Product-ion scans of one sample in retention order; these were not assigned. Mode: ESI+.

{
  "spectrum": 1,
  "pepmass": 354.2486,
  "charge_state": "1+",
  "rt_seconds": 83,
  "x": [57.003,58.971,71.069,72.926,86.914,88.080,97.065,99.099,101.121,103.078,114.063,122.934,137.113,147.000,210.164,219.994,225.034,235.747,279.147,282.136,295.043,302.698],
  "y": [37,58,19,12,100,21,15,17,24,25,19,12,16,12,17,17,24,14,14,19,11,14]
}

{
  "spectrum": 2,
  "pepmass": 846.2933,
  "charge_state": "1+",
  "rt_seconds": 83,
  "x": [149.111,161.015,166.912,205.968,221.114,224.928,239.051,295.087,298.973,313.244,315.670,345.311,372.173,394.418,447.897,507.593,512.320,514.929,628.203,686.131,692.003,756.008],
  "y": [48,14,39,12,48,57,100,49,32,13,14,13,23,17,13,14,16,15,18,15,13,17]
}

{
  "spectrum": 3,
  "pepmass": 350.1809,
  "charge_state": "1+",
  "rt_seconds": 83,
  "x": [56.953,57.927,70.885,81.030,82.983,85.031,99.086,107.952,113.039,133.096,143.031,147.147,148.149,149.093,170.923,175.055,209.117,213.898,228.891,229.934,331.968,332.269],
  "y": [80,33,21,32,33,18,74,23,19,60,35,100,36,19,65,26,37,21,23,18,25,43]
}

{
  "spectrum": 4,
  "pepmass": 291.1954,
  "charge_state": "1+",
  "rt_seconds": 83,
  "x": [56.930,58.948,68.905,82.975,84.960,95.095,97.135,99.063,101.098,104.981,109.114,121.012,122.918,137.025,161.066,177.012,189.044,196.796,197.128,203.018,213.152,273.072],
  "y": [54,23,16,22,17,23,23,20,28,28,39,100,17,22,24,17,17,28,22,18,34,28]
}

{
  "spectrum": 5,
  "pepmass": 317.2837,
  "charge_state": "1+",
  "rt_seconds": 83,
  "x": [55.984,56.981,66.972,71.076,80.978,93.066,97.069,128.916,144.936,147.072,149.064,156.980,159.020,160.921,162.954,185.054,202.192,214.943,253.993,261.129,299.142,301.004],
  "y": [35,80,30,60,42,55,51,31,69,53,51,33,56,33,40,42,60,36,37,71,100,37]
}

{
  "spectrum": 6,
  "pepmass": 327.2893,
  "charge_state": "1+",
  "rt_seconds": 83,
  "x": [56.948,58.968,67.026,70.987,80.978,83.081,84.985,95.075,98.950,108.962,112.958,121.054,127.061,137.116,153.101,161.046,171.123,175.107,229.279,233.079,250.987,309.218],
  "y": [6,3,5,2,2,4,5,7,100,3,2,4,2,3,10,3,2,17,5,30,14,5]
}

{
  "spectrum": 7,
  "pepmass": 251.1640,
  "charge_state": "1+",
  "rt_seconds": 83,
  "x": [56.957,58.985,59.970,99.016,101.024,117.084,121.098,123.146,124.088,136.046,139.947,148.983,150.078,151.969,154.081,163.070,180.015,193.041,196.056,228.784,234.147,235.078],
  "y": [26,100,35,18,37,21,10,10,10,10,15,12,33,13,10,15,11,22,35,13,19,75]
}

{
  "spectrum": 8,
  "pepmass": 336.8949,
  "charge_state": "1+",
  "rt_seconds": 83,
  "x": [58.927,71.087,86.952,100.999,121.046,123.096,152.986,156.969,182.140,186.982,194.029,196.831,225.060,243.039,255.070,261.128,291.242,300.708,308.786,309.293,318.950,319.274],
  "y": [24,26,77,36,37,31,27,32,25,38,27,29,25,39,62,35,57,34,100,39,77,36]
}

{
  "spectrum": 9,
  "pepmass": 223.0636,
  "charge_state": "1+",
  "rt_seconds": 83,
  "x": [72.932,75.004,83.096,91.017,92.940,100.069,107.954,110.031,116.855,122.052,149.061,150.046,152.833,155.950,163.900,167.829,168.143,177.997,196.156,205.996,209.791,210.142],
  "y": [20,13,6,24,17,22,7,7,9,10,58,100,7,11,18,14,9,14,15,14,7,15]
}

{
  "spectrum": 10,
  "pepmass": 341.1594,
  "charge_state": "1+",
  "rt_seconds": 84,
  "x": [54.923,56.075,56.938,73.018,73.976,81.068,85.096,89.070,91.041,91.978,98.972,100.008,108.931,128.861,191.140,195.134,199.163,282.056,289.141,324.027,325.213,325.969],
  "y": [9,7,28,81,31,18,15,7,100,30,26,25,7,6,7,9,8,8,12,10,6,39]
}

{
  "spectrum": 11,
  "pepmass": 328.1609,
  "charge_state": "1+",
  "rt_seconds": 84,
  "x": [56.985,72.984,85.091,91.039,98.980,164.065,211.103,221.122,224.848,225.151,226.909,232.919,234.036,238.155,239.050,239.848,250.902,252.100],
  "y": [2,5,2,9,15,2,2,79,17,10,2,4,9,5,100,2,4,4]
}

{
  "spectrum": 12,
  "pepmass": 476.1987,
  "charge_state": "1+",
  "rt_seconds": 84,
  "x": [149.027,167.027,168.040,222.041,223.028,224.097,224.982,226.036,226.872,227.215,239.124,240.014,240.998,242.060,296.131,297.184,298.145,300.010,301.127,301.941,371.061,372.147],
  "y": [43,47,44,54,69,59,58,72,37,44,51,69,100,42,56,32,52,34,54,40,46,79]
}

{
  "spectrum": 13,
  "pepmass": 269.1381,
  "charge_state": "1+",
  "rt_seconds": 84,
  "x": [54.932,56.051,57.024,70.966,72.032,80.977,83.062,89.090,95.106,98.013,98.988,100.009,101.909,102.987,107.945,109.078,151.907,154.150,158.117,210.143,230.066,235.040],
  "y": [50,17,43,22,11,6,10,7,7,6,100,39,6,8,8,8,7,6,31,6,7,6]
}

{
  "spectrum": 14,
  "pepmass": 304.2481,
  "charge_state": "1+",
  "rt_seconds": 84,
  "x": [54.961,57.035,69.020,71.062,81.017,82.872,98.934,111.035,113.064,135.136,163.078,198.177,199.189,215.077,217.002,258.230,285.733,286.216,287.060],
  "y": [3,4,51,5,2,2,8,100,20,2,3,3,4,4,3,6,3,3,4]
}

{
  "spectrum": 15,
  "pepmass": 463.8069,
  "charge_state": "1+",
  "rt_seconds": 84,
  "x": [74.884,91.056,149.071,167.041,222.972,326.914,342.880,343.236,345.075,359.002,359.982,361.027,389.839,407.683,408.155,425.459,426.003,431.134,436.447,443.655,444.059,447.245],
  "y": [8,13,5,5,4,6,15,8,6,21,11,100,7,33,9,11,9,38,5,6,5,7]
}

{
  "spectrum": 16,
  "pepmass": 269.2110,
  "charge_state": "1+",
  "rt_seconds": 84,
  "x": [55.001,56.964,69.028,71.095,81.074,83.021,97.021,99.038,123.069,213.073],
  "y": [27,3,4,2,5,4,4,100,2,2]
}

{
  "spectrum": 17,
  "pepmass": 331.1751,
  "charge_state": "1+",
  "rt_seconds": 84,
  "x": [56.987,68.953,72.948,81.104,91.111,92.016,99.020,108.011,111.121,117.035,129.089,148.996,163.071,175.030,177.039,223.959,228.966,232.281,238.049,271.020,277.114,285.092],
  "y": [4,2,6,2,6,4,100,38,3,7,3,3,3,5,7,5,9,2,7,11,2,2]
}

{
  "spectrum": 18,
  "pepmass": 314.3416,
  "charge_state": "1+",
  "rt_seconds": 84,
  "x": [54.985,57.036,69.042,73.006,79.104,81.046,90.987,92.010,99.008,99.954,134.961,148.925,149.976,153.067,225.126,226.032,226.993],
  "y": [87,4,3,2,4,46,100,53,12,3,2,41,30,6,90,3,2]
}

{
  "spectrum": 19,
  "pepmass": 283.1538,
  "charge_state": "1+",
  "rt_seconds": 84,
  "x": [54.941,88.085,142.004],
  "y": [10,39,100]
}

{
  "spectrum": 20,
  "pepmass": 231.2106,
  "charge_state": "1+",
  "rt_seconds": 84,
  "x": [54.948,56.930,68.880,84.940,91.030,93.034,95.117,107.065,118.987,121.080,133.154,143.083,144.095,144.997,147.021,160.942,170.839,174.831,185.035,189.180,203.130,213.149],
  "y": [95,89,60,41,46,34,68,58,57,100,93,36,47,53,86,45,38,36,81,36,59,92]
}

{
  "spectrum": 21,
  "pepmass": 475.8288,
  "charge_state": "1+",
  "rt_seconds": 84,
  "x": [73.002,91.002,148.968,167.037,169.219,221.047,225.021,226.939,239.041,243.811,280.872,285.191,295.109,299.039,313.033,355.093,369.087,387.126],
  "y": [13,8,48,45,2,68,78,9,100,2,9,5,89,80,18,13,92,2]
}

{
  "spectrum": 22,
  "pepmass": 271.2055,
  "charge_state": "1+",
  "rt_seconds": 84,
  "x": [54.945,56.921,58.026,71.076,81.117,88.041,95.000,97.091,99.055,109.020,120.976,123.079,130.011,136.997,139.164,142.016,147.168,149.149,160.970,175.119,229.249,253.044],
  "y": [14,29,9,11,15,66,24,18,25,12,12,15,51,10,10,100,15,13,9,10,15,15]
}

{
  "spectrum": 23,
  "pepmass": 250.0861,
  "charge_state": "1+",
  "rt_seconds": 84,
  "x": [54.993,56.988,58.958,81.045,86.050,99.096,101.087,105.077,118.075,119.072,126.910,134.075,135.985,160.924,162.117,193.081,194.105,204.059,206.032,207.941,226.816,232.040],
  "y": [29,50,70,26,48,36,100,24,36,26,35,23,29,28,26,33,90,53,54,28,32,99]
}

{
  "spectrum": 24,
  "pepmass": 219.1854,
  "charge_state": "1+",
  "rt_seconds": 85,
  "x": [77.016,95.061,105.034,141.022],
  "y": [19,100,15,35]
}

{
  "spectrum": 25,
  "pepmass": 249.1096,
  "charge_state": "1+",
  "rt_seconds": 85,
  "x": [44.937,69.058,70.035,96.948,101.091,112.142,120.014,120.867,127.151,129.007,134.130,135.080,136.070,149.089,152.909,153.822,160.019,164.025,202.062,206.142,224.970,230.111],
  "y": [17,35,26,25,19,18,19,32,22,34,23,20,27,21,34,16,18,38,20,15,100,63]
}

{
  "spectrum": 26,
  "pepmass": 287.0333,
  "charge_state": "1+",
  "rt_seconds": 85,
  "x": [54.954,57.059,63.030,64.895,69.084,72.900,81.054,83.020,98.959,111.136,116.971,125.010,160.956,161.850,170.917,175.192,213.268,215.062,218.084,225.231,259.085,269.144],
  "y": [29,10,11,13,36,10,17,17,100,50,15,22,22,17,13,14,11,11,9,9,12,12]
}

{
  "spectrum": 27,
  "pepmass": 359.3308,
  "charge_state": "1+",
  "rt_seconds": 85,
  "x": [55.025,57.032,73.008,82.914,91.064,98.950,99.968,108.020,177.170,226.059,237.883,270.136,340.883],
  "y": [10,3,4,2,4,100,39,3,6,2,4,16,3]
}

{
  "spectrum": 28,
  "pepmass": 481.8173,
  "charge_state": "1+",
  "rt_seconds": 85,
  "x": [141.994,163.979,166.876,274.070,294.104,341.147,373.832,389.355,389.747,406.218,407.442,407.835,408.155,413.730,416.082,426.121,428.873,429.497,436.012,436.857,443.495,443.857],
  "y": [17,21,27,18,18,31,18,17,60,19,98,68,59,20,19,100,18,17,16,29,43,58]
}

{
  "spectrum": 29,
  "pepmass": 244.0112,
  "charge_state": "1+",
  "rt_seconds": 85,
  "x": [54.953,56.900,72.988,83.117,84.965,111.921,116.033,116.947,121.036,129.934,132.020,133.928,139.065,157.920,159.952,163.202,180.115,188.222,213.962,216.036,226.215,226.908],
  "y": [80,3,18,100,12,13,3,3,3,6,6,4,3,6,34,3,3,14,3,17,12,3]
}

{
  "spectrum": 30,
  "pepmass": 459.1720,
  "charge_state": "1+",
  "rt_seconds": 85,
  "x": [72.910,91.052,149.005,149.972,167.084,168.013,220.986,221.863,222.186,225.006,226.140,226.967,239.068,240.068,281.141,281.794,295.051,296.136,299.058,299.994,319.661,370.038],
  "y": [26,25,66,30,44,19,46,21,26,100,36,14,72,58,9,15,10,30,43,42,10,21]
}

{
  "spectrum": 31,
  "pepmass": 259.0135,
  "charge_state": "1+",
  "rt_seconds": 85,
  "x": [56.941,70.983,95.132,99.063,101.087,110.997,121.060,129.025,158.995,161.099,167.013,170.921,175.101,182.894,184.984,189.082,196.990,213.032,215.070,217.028,231.129,240.903],
  "y": [30,21,45,35,56,60,24,82,66,23,50,21,37,24,26,26,31,84,100,32,26,30]
}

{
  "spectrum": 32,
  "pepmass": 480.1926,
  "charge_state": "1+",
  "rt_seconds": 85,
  "x": [149.921,150.993,169.172,220.978,222.965,225.182,228.999,240.128,240.850,241.221,243.027,285.024,296.946,299.260,300.963,302.010,303.085,357.217,370.321,371.037,373.093,441.928],
  "y": [37,65,48,51,67,46,72,59,65,59,45,44,47,54,92,47,58,36,45,100,34,34]
}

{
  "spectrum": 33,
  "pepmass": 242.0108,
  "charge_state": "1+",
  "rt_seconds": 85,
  "x": [56.940,69.960,80.945,83.052,86.082,88.064,97.918,111.005,126.067,141.977,157.984,159.969,161.075,168.933,176.160,181.833,198.040,199.958,207.068,213.919,215.937,224.947],
  "y": [43,13,31,14,53,37,14,15,84,19,100,48,16,16,22,23,19,23,14,31,75,14]
}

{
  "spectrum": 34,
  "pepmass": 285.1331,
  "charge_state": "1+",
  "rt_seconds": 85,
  "x": [56.952,62.917,71.019,85.045,89.056,95.075,97.119,98.957,125.016,141.994,143.102,144.050,159.908,160.896,163.043,169.961,213.158,222.797,243.897,267.025,269.076,285.137],
  "y": [26,15,18,8,11,9,9,41,12,33,14,26,22,15,10,10,11,9,13,20,55,100]
}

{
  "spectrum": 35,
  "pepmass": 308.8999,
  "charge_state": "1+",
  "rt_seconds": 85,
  "x": [56.952,58.949,81.034,90.950,95.079,96.878,117.023,123.003,137.075,146.890,149.022,173.034,175.087,181.106,208.984,213.077,218.869,239.135,251.183,252.904,280.751,291.195],
  "y": [7,100,4,3,7,3,6,28,4,4,3,3,5,3,4,3,6,3,3,3,3,6]
}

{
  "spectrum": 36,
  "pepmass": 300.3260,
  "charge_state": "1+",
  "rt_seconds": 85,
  "x": [56.935,71.095,72.085,81.106,82.993,85.063,89.061,96.991,99.974,109.001,125.097,135.027,137.048,153.037,155.824,193.017,205.211,247.017,258.198,281.926,282.275,284.080],
  "y": [100,30,15,48,36,34,36,15,19,14,37,26,16,16,14,26,16,18,16,71,57,51]
}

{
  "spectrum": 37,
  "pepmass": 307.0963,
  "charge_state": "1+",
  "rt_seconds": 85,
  "x": [56.984,59.006,73.026,89.046,90.906,101.034,109.074,114.990,121.089,122.117,128.979,159.063,163.934,170.965,173.217,202.051,214.208,244.132,252.111,271.961,290.323,291.063],
  "y": [29,40,11,13,23,100,16,16,66,10,8,12,17,19,10,9,9,11,11,9,19,10]
}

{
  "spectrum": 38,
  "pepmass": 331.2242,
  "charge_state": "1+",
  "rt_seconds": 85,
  "x": [57.027,73.007,81.034,83.043,84.983,91.005,95.067,98.971,107.071,108.088,111.090,117.067,149.053,174.920,176.830,228.999,238.116,240.977,243.126,258.976,271.134,314.024],
  "y": [8,6,4,4,4,11,7,100,4,44,6,8,7,6,6,32,6,4,4,4,37,6]
}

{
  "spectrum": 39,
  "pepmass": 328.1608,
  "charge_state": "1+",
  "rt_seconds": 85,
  "x": [57.048,69.094,82.981,98.963,128.993,174.911,177.079,187.145,214.846,220.893,222.148,225.025,226.150,238.747,239.193,239.858,240.222,265.260,269.047,310.976],
  "y": [3,2,3,100,4,18,5,3,2,2,14,2,3,5,7,11,5,2,5,3]
}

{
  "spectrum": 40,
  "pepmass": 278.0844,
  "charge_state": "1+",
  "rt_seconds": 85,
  "x": [56.924,60.001,67.098,90.944,93.089,97.033,123.152,133.009,135.891,147.937,156.991,158.072,164.898,178.063,179.989,183.967,216.992,218.936,220.968,221.835,236.210,250.144],
  "y": [36,100,8,8,9,14,10,10,10,9,12,17,8,13,9,10,10,18,11,13,57,13]
}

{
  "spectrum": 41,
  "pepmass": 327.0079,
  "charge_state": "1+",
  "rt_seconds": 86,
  "x": [56.998,69.009,90.955,94.884,98.948,101.086,105.050,110.121,153.068,154.005,221.075,224.984,227.157,228.997,233.147,233.826,238.210,239.113,241.290,250.920,252.067,286.025],
  "y": [3,3,7,3,20,3,3,3,5,4,64,26,5,3,4,4,4,100,3,3,4,3]
}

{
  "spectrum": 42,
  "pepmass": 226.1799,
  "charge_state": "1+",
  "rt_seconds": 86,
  "x": [56.956,68.998,73.011,79.069,81.073,83.056,85.031,90.958,93.090,94.975,96.939,99.031,107.077,109.140,111.078,121.051,123.089,135.049,139.049,149.073,152.922,209.066],
  "y": [9,7,45,3,4,100,6,3,7,9,7,3,9,7,5,8,12,5,5,7,3,23]
}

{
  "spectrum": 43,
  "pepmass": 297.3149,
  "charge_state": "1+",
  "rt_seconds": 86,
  "x": [56.950,69.048,70.943,72.990,75.037,80.999,82.928,87.095,87.999,90.994,91.935,99.058,122.985,224.914,226.015,227.050,227.760,228.076,230.073,270.136,282.151,283.885],
  "y": [32,19,34,27,35,18,19,26,23,54,23,43,17,17,57,78,16,100,44,18,20,40]
}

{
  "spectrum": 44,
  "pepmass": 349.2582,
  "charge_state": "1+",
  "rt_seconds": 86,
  "x": [56.974,69.093,83.086,85.067,89.057,97.030,99.036,100.099,119.153,125.052,137.065,147.025,148.953,151.183,165.022,186.998,228.892,229.283,271.048,277.167,307.091,331.130],
  "y": [26,6,4,8,4,5,5,4,10,4,6,100,20,5,5,4,34,12,7,4,5,9]
}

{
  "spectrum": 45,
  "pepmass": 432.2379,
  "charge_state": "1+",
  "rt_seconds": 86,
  "x": [57.018,71.063,73.045,75.033,85.071,87.921,99.030,119.078,120.115,133.156,136.039,149.063,167.079,172.950,210.938,320.837,322.850,345.195,347.051,363.075,398.034,415.082],
  "y": [17,64,8,7,40,7,100,15,31,8,17,41,13,10,34,19,16,7,10,7,11,7]
}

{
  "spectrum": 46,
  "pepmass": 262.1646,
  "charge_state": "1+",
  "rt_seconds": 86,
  "x": [57.029,69.101,99.096,105.015,107.869,109.089,113.087,125.143,131.098,131.997,145.127,155.863,159.948,162.160,186.110,188.009,197.088,216.023,220.946,226.051,234.048,244.833],
  "y": [17,16,100,23,15,29,18,18,14,17,16,18,62,14,19,15,13,14,14,16,39,14]
}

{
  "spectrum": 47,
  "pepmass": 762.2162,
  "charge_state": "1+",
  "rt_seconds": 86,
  "x": [166.933,224.987,239.006,281.012,283.082,299.025,301.092,303.053,347.010,356.122,356.941,358.965,360.964,362.907,416.885,419.403,431.090,433.099,434.209,449.333,506.016,525.977],
  "y": [28,40,58,69,33,82,100,35,43,26,36,42,44,71,42,37,31,59,35,32,27,29]
}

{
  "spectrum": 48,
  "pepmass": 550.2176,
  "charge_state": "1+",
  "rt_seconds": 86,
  "x": [149.078,167.044,221.113,222.134,223.080,224.135,225.054,226.010,226.975,239.144,239.955,241.124,242.072,297.285,298.125,299.103,299.948,300.984,302.035,355.914,370.055,372.137],
  "y": [51,32,72,96,59,67,35,59,28,67,94,100,39,26,41,20,33,24,27,25,28,50]
}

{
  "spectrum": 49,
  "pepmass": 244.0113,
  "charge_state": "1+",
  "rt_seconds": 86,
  "x": [54.942,69.012,73.042,83.051,95.036,96.967,101.000,108.995,111.053,113.865,115.024,121.160,133.108,147.030,150.874,159.847,161.984,164.016,168.904,172.125,190.048,217.993],
  "y": [11,58,9,15,6,19,11,8,11,7,100,5,5,8,8,5,26,7,11,5,5,16]
}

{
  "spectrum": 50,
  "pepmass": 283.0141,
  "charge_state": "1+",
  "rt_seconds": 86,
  "x": [54.945,88.108,141.961],
  "y": [11,38,100]
}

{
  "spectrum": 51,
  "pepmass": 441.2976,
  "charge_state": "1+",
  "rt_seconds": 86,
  "x": [54.892,99.047,180.952,185.237,352.108,413.153],
  "y": [3,100,3,3,33,3]
}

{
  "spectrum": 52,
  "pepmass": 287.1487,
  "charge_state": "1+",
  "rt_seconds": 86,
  "x": [54.935,56.969,70.957,73.031,96.945,98.993,105.051,109.120,111.064,113.098,125.022,159.035,160.910,161.918,169.110,171.056,187.048,205.037,213.091,227.265,269.092,270.969],
  "y": [26,19,12,19,18,100,23,19,66,13,27,26,15,16,16,15,19,19,14,16,42,17]
}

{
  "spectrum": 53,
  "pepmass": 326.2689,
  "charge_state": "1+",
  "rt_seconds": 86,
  "x": [56.969,58.972,70.984,84.999,86.102,89.009,95.004,111.091,111.987,117.106,121.043,123.167,135.127,147.085,154.943,175.039,183.092,191.101,273.024,280.863,308.054,308.815],
  "y": [30,100,17,13,11,14,5,5,5,25,31,5,4,10,6,9,27,4,6,8,13,8]
}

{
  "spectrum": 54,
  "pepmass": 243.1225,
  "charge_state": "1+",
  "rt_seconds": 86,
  "x": [54.911,56.909,71.013,86.036,88.029,91.040,95.044,96.997,99.075,105.025,107.148,109.113,113.076,118.983,144.995,155.041,159.036,182.974,187.195,197.066,201.099,225.282],
  "y": [65,100,35,37,41,62,54,56,38,72,34,60,93,78,50,37,71,50,33,60,36,75]
}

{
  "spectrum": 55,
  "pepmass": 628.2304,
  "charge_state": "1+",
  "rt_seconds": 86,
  "x": [91.011,221.047,223.022,224.052,224.984,225.989,227.154,228.124,239.067,240.066,241.145,243.023,285.020,297.088,299.150,300.782,301.280,354.992,356.045,356.995,357.387,371.095],
  "y": [37,49,99,30,63,37,70,37,56,45,72,47,29,100,52,75,31,56,31,42,29,29]
}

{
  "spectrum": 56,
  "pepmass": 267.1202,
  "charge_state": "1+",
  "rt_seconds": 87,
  "x": [54.926,56.950,66.965,69.102,85.003,88.910,95.125,97.094,99.016,105.044,109.036,111.072,123.049,125.075,147.021,163.213,207.129,226.162,231.052,239.101,248.880,249.243],
  "y": [19,100,24,19,37,15,63,31,74,17,46,22,53,23,25,18,30,16,18,16,31,44]
}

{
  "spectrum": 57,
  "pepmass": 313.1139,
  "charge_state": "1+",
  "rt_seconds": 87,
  "x": [54.947,56.961,81.025,91.083,92.010,99.094,148.973,149.979,225.136,225.943],
  "y": [34,4,19,100,59,6,41,31,35,7]
}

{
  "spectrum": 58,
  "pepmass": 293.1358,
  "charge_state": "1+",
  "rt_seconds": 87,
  "x": [56.930,58.982,70.937,81.033,95.111,101.061,109.101,111.030,121.066,123.069,133.115,136.981,148.955,160.924,181.064,196.936,202.103,224.971,229.088,236.916,257.266,275.010],
  "y": [6,9,4,5,7,100,6,6,5,11,4,6,12,5,6,4,4,5,5,7,4,9]
}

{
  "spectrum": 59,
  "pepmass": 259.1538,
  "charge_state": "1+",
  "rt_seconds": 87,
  "x": [54.908,56.968,69.027,82.998,94.989,99.082,101.059,111.087,123.072,125.003,129.068,137.078,157.016,158.983,171.082,175.152,177.140,185.069,199.028,213.020,214.953,241.231],
  "y": [39,23,35,27,46,24,66,51,29,28,100,23,28,70,25,55,27,37,26,43,44,27]
}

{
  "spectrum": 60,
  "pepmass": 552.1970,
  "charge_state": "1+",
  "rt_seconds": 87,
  "x": [149.001,151.080,167.076,221.000,221.972,223.114,225.035,227.039,238.993,240.168,241.031,295.144,296.037,297.093,298.971,299.950,300.982,355.083,356.989,368.988,369.988,371.049],
  "y": [20,12,24,68,17,45,46,26,100,34,50,27,13,34,36,11,28,18,10,12,17,40]
}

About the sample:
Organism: Homo sapiens
Acquired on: Orbitrap Eclipse
Preparation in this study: NIST SRM 1950 plasma lipid extract, capillary nanoLC, nanoelectrospray, Orbitrap Eclipse; data-dependent MS/MS acquired in Orbitrap or linear ion trap.
Sample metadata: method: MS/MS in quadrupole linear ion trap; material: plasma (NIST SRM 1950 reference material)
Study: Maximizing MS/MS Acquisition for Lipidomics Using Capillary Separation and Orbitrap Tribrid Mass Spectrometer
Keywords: lipidomics, nanoLC, tribrid instrument
MassIVE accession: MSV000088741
